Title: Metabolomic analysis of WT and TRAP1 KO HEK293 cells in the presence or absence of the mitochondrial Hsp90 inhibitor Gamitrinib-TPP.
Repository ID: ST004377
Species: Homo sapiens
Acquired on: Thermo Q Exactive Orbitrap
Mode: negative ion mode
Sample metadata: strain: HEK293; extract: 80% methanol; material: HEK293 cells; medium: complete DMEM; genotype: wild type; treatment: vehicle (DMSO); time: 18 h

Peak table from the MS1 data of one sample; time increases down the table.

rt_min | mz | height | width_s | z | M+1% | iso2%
14.97 | 332.890 | 3.8e4 | 20 | - | - | -
14.97 | 202.072 | 3.6e4 | 11 | - | - | -
14.99 | 408.880 | 1.4e5 | 11 | 1 | 24 | -
14.99 | 176.944 | 1.3e5 | 17 | - | - | -
14.99 | 254.921 | 1.2e5 | 16 | - | - | -
14.99 | 390.869 | 1.1e5 | 13 | - | - | -
14.99 | 426.890 | 1.0e5 | 12 | - | - | -
14.99 | 294.880 | 5.8e4 | 12 | - | - | -
14.99 | 236.911 | 5.6e4 | 14 | - | - | -
14.99 | 349.912 | 4.3e4 | 17 | - | - | -
14.99 | 350.909 | 3.8e4 | 12 | - | - | -
14.99 | 372.858 | 3.2e4 | 8 | - | - | -
15.02 | 313.891 | 1.1e5 | 12 | - | - | -
15.02 | 254.929 | 5.3e4 | 12 | - | - | -
15.02 | 278.921 | 5.1e4 | 18 | - | - | -
15.02 | 315.880 | 3.9e4 | 9 | - | - | -
15.02 | 358.887 | 3.0e4 | 14 | - | - | -
15.04 | 290.968 | 1.9e5 | 16 | - | - | -
15.04 | 300.458 | 7.8e4 | 20 | 2 | 26 | -
15.04 | 370.869 | 2.7e4 | 8 | - | - | -
15.06 | 191.007 | 7.6e4 | 29 | - | - | -
15.06 | 145.026 | 3.9e4 | 261 | - | - | -
15.08 | 402.011 | 2.5e5 | 20 | 1 | 9 | -
15.08 | 503.960 | 1.3e5 | 20 | - | - | -
15.08 | 191.004 | 5.0e4 | 21 | - | - | -
15.08 | 244.002 | 4.1e4 | 352 | - | - | -
15.08 | 449.952 | 3.6e4 | 24 | - | - | -
15.10 | 371.975 | 1.9e5 | 24 | - | - | -
15.10 | 251.470 | 1.5e5 | 17 | - | - | -
15.10 | 191.089 | 8.8e4 | 30 | - | - | -
15.10 | 363.035 | 5.2e4 | 14 | - | - | -
15.10 | 240.485 | 4.7e4 | 16 | - | - | -
15.10 | 374.967 | 4.3e4 | 21 | - | - | -
15.10 | 134.025 | 2.9e4 | 29 | - | - | -
15.13 | 282.479 | 1.3e5 | 16 | - | - | -
15.13 | 192.020 | 5.5e4 | 7 | - | - | -
15.13 | 601.939 | 4.4e4 | 20 | - | - | -
15.13 | 168.030 | 4.0e4 | 250 | - | - | -
15.15 | 563.971 | 1.2e5 | 17 | 1 | 18 | -
15.15 | 213.002 | 8.6e4 | 18 | - | - | -
15.15 | 191.001 | 4.9e4 | 20 | - | - | -
15.15 | 525.942 | 4.4e4 | 25 | - | - | -
15.15 | 585.953 | 3.7e4 | 14 | - | - | -
15.15 | 141.013 | 3.4e4 | 20 | - | - | -
15.17 | 273.011 | 2.2e5 | 20 | 1 | 16 | 14
15.17 | 293.998 | 1.6e5 | 28 | - | - | -
15.17 | 250.987 | 2.8e4 | 13 | - | - | -
15.17 | 166.051 | 2.7e4 | 12 | - | - | -
15.19 | 450.949 | 1.5e5 | 21 | 1 | 23 | -
15.19 | 94.030 | 4.9e4 | 371 | - | - | -
15.19 | 332.961 | 3.9e4 | 21 | - | - | -
15.19 | 187.098 | 3.7e4 | 335 | - | - | -
15.21 | 336.888 | 1.1e5 | 89 | - | - | -
15.23 | 409.110 | 3.0e5 | 17 | 1 | 14 | -
15.23 | 190.952 | 8.1e4 | 22 | - | - | -
15.23 | 191.091 | 7.6e4 | 9 | - | - | -
15.23 | 310.979 | 7.3e4 | 17 | - | - | -
15.23 | 168.999 | 6.3e4 | 21 | - | - | -
15.23 | 135.032 | 5.9e4 | 152 | - | - | -
15.23 | 273.023 | 2.9e4 | 16 | - | - | -
15.26 | 338.989 | 3.1e5 | 53 | - | - | -
15.26 | 85.030 | 1.6e5 | 30 | - | - | -
15.26 | 191.034 | 7.1e4 | 10 | - | - | -
15.26 | 189.041 | 4.4e4 | 26 | - | - | -
15.26 | 356.862 | 3.2e4 | 46 | - | - | -
15.28 | 191.029 | 3.2e5 | 14 | - | - | -
15.28 | 135.045 | 1.3e5 | 226 | - | - | -
15.28 | 373.971 | 1.0e5 | 24 | - | - | -
15.28 | 502.930 | 5.0e4 | 53 | - | - | -
15.28 | 295.005 | 4.2e4 | 20 | - | - | -
15.28 | 295.996 | 3.5e4 | 43 | - | - | -
15.28 | 248.973 | 2.8e4 | 41 | - | - | -
15.30 | 131.083 | 3.2e5 | 30 | 1 | 7 | -
15.30 | 191.032 | 1.1e5 | 18 | - | - | -
15.30 | 76.970 | 2.8e4 | 12 | - | - | -
15.30 | 183.103 | 2.7e4 | 66 | - | - | -
15.34 | 305.047 | 8.4e4 | 46 | - | - | -
15.34 | 262.057 | 5.5e4 | 14 | - | - | -
15.34 | 304.061 | 5.5e4 | 16 | - | - | -
15.34 | 358.055 | 4.1e4 | 26 | - | - | -
15.34 | 274.907 | 3.3e4 | 148 | - | - | -
15.37 | 276.895 | 7.8e4 | 114 | - | - | -
15.37 | 316.888 | 3.6e4 | 101 | - | - | -
15.37 | 213.086 | 3.0e4 | 20 | - | - | -
15.37 | 155.035 | 2.7e4 | 91 | - | - | -
15.39 | 260.976 | 2.6e5 | 246 | - | - | -
15.39 | 145.062 | 7.8e4 | 148 | - | - | -
15.39 | 360.971 | 5.0e4 | 51 | - | - | -
15.39 | 238.911 | 4.0e4 | 97 | - | - | -
15.41 | 140.977 | 3.3e4 | 96 | - | - | -
15.43 | 175.025 | 7.7e4 | 18 | - | - | -
15.43 | 188.057 | 3.0e4 | 32 | - | - | -
15.45 | 294.906 | 4.2e4 | 113 | - | - | -
15.47 | 298.932 | 1.5e5 | 95 | - | - | -
15.47 | 369.000 | 5.5e4 | 25 | - | - | -
15.47 | 358.870 | 3.5e4 | 72 | - | - | -
15.50 | 256.950 | 6.8e4 | 246 | - | - | -
15.50 | 396.854 | 4.2e4 | 36 | - | - | -
15.50 | 233.155 | 3.3e4 | 225 | - | - | -
15.50 | 119.031 | 3.2e4 | 360 | - | - | -
